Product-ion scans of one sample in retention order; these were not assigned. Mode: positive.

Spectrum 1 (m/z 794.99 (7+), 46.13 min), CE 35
strong (>30%): 1129.57 968.48 957.69 903.80 900.29 882.50 858.59 780.40 772.26 771.37 758.53 753.39
medium (5-30%): 1144.83 973.04 878.39 782.35 777.55 379.84

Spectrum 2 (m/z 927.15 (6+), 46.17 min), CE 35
strong (>30%): 1296.79 1201.23 1196.86 1157.71 1144.26 1138.24 1129.71 1110.66 990.91 972.89 968.36 911.11 904.04 900.43 882.23 858.58 853.99 762.19

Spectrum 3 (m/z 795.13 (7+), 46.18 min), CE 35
strong (>30%): 1138.89 972.97 968.67 957.84 903.74 900.61 881.80 878.30 858.78 849.98 780.58 779.92 777.43 772.27 771.37 758.45 753.25 379.93

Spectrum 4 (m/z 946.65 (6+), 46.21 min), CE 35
strong (>30%): 1291.90 1176.66 1143.43 973.36 933.54 929.58 928.55 926.59 919.43 915.17 911.79 841.87 829.83 666.63
medium (5-30%): 1327.71 1170.33 1104.35 372.10

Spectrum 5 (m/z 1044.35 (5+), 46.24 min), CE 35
strong (>30%): 1209.59 1205.10 1200.81 1196.78 1183.03 1165.56 1161.80 1133.30 1029.37 1028.48 1027.40 1026.60 1025.73 1024.63 1011.00
medium (5-30%): 1183.67 1000.46 965.89

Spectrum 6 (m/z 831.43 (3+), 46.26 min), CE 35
strong (>30%): 1112.41 1055.82 999.70 998.99 991.84 964.28 963.64 890.14
medium (5-30%): 1104.93 1056.62 1047.95 956.11 890.84 775.01 714.44 644.36 635.73 567.31

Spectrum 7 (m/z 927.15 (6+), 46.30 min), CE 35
strong (>30%): 1201.31 1144.40 1129.77 968.40 904.00 858.53
medium (5-30%): 1196.85 1181.86 1179.51 1157.69 1138.23 1110.35 972.82 911.28 900.66 900.03 882.18 854.01

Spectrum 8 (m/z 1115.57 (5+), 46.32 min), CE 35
strong (>30%): 1228.96 1103.48 1099.85 1099.04
medium (5-30%): 1446.65 1445.63 1343.59 1285.77 1266.54 1256.82 1229.63 1224.81 1213.19 1200.24 1102.76 1056.42 959.41 932.54

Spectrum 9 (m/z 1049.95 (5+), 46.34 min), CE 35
strong (>30%): 1212.27 1207.72 1168.75 611.33
medium (5-30%): 1204.49 1195.51 1190.44 1169.58 1118.56 1032.00 1031.39 1029.36 1028.23 1016.73 1014.66 1008.21 948.81 612.28

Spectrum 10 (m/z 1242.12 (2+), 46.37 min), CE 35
strong (>30%): 1612.61 1461.78 1205.76 1022.51 871.49
medium (5-30%): 1462.91 1391.84 1333.49 1261.76 1224.67 1223.67 1215.18 1206.64 1150.52 1133.69 1092.54 1023.52 512.46

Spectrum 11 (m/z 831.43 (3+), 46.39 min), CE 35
strong (>30%): 1112.40 1055.86 1047.43 999.66 999.01 991.24 964.07 963.45 955.77 890.30
medium (5-30%): 1205.73 1161.90 1104.70 1048.10 882.19 782.63 644.57 567.39

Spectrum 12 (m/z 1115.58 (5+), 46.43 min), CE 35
strong (>30%): 1229.14 1224.86 1103.41 1099.98 1099.15 1056.43
medium (5-30%): 1445.62 1343.65 1334.61 1286.07 1257.46 1213.20 1201.73 1200.43 1175.25 1045.65 959.41 932.55

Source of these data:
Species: Homo sapiens
Acquired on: Thermo LTQ XL
Material: sweat
Method: gel loaded with 2ug_Protein
Treatment: exercise on treadmill
Fraction: gel slice B
Run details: chromatography: Reversed phase; Easy-Spray PepMap 50µm x 150µm, 100Å, 2µm
Title: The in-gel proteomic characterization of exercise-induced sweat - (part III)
